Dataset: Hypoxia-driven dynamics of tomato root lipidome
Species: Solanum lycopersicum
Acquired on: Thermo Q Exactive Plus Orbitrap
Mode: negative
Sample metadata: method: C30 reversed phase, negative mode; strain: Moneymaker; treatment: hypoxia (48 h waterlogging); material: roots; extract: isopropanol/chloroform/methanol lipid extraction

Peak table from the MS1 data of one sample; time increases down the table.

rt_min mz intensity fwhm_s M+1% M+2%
16.60 256.906 1.0e5 16 - -
16.60 115.915 8.3e4 33 - -
16.60 116.924 6.3e4 21 - -
16.60 331.829 6.2e4 22 - -
16.60 274.896 6.0e4 16 - -
16.60 779.604 5.6e4 19 - -
16.60 490.786 5.3e4 16 - -
16.62 200.858 4.6e5 14 - -
16.62 146.922 2.7e5 11 - -
16.62 201.858 1.1e5 14 - -
16.62 340.860 1.1e5 23 - -
16.62 158.969 9.3e4 21 - -
16.62 158.908 6.9e4 22 - -
16.62 334.824 6.4e4 19 - -
16.62 135.894 6.3e4 24 - -
16.62 260.899 5.5e4 16 - -
16.62 410.843 5.1e4 19 - -
16.62 679.497 5.0e4 8 - -
16.65 844.607 4.1e5 11 53 16
16.65 158.981 7.8e4 20 - -
16.65 111.007 5.0e4 27 - -
16.68 158.968 9.5e4 22 - -
16.68 814.605 7.6e4 13 52 -
16.68 322.798 5.7e4 21 - -
16.70 749.534 2.6e5 11 56 -
16.70 159.039 7.6e4 22 - -
16.70 699.498 7.1e4 35 50 -
16.70 144.978 5.2e4 19 - -
16.73 226.978 4.3e5 16 6 -
16.73 158.981 9.2e4 13 - -
16.73 112.998 6.4e4 30 - -
16.73 826.560 6.2e4 13 - -
16.78 158.892 6.5e4 33 - -
16.81 738.508 2.3e5 13 48 14
16.81 112.980 1.9e5 24 - -
16.81 195.930 5.1e4 10 - -
16.89 891.469 6.5e4 11 61 -
16.92 768.555 3.5e5 13 50 12
16.92 930.659 3.5e5 11 63 22
16.92 146.922 2.5e5 19 - -
16.92 712.491 1.2e5 11 35 -
16.92 918.658 5.5e4 8 58 -
16.92 209.849 5.3e4 83 - -
16.92 115.961 5.2e4 9 - -
16.94 643.178 2.1e5 29 58 -
16.94 521.340 9.9e4 16 37 31
17.00 173.925 1.5e5 69 - -
17.02 116.923 5.5e4 35 - -
17.08 138.018 2.6e5 236 - -
17.08 158.981 9.0e4 42 - -
17.10 844.607 2.7e5 14 52 -
17.10 145.086 1.4e5 794 - -
17.10 134.921 1.3e5 37 - -
17.10 115.924 9.5e4 56 - -
17.10 115.923 5.7e4 38 - -
17.10 144.928 5.4e4 18 - -
17.13 826.561 1.6e5 13 47 -
17.13 158.968 9.5e4 19 - -
17.13 112.997 7.9e4 23 - -
17.13 738.551 5.8e4 6 - -
17.13 144.916 5.4e4 11 - -
17.13 196.854 5.1e4 77 - -
17.16 112.980 1.7e5 24 - -
17.16 127.039 1.1e5 117 - -
17.18 598.542 1.6e5 10 40 -
17.18 129.018 1.6e5 247 - -
17.18 666.529 8.8e4 11 - -
17.18 712.519 5.9e4 10 60 -
17.18 840.575 5.6e4 14 46 -
17.18 594.511 5.1e4 8 - -
17.21 832.608 4.5e5 11 43 14
17.21 856.607 2.5e5 10 51 18
17.21 756.555 1.7e5 11 48 16
17.21 112.988 1.7e5 64 - -
17.24 801.574 1.2e5 18 48 -
17.24 206.883 1.1e5 74 - -
17.24 158.892 9.5e4 24 - -
17.24 111.007 6.3e4 38 - -
17.24 290.866 5.4e4 30 - -
17.26 583.136 7.9e4 67 - -
17.26 794.571 7.9e4 11 60 -
17.29 115.915 9.4e4 16 - -
17.29 180.883 6.4e4 72 - -
17.32 200.884 6.7e4 83 - -
17.32 210.848 6.2e4 29 - -
17.32 158.908 6.1e4 8 - -
17.34 178.882 5.1e4 72 - -
17.37 158.968 1.0e5 34 - -
17.40 193.931 5.7e4 45 - -
17.42 112.945 2.0e5 21 - -
17.42 204.882 7.6e4 64 - -
17.42 535.416 6.5e4 10 - -
17.42 858.623 5.1e4 8 - -
17.45 112.988 1.7e5 53 - -
17.45 212.849 8.4e4 31 - -
17.45 158.892 6.5e4 6 - -
17.48 827.589 2.0e5 11 53 14
17.48 763.549 8.3e4 8 - -
17.48 112.998 7.2e4 14 - -
17.48 144.928 6.0e4 18 - -
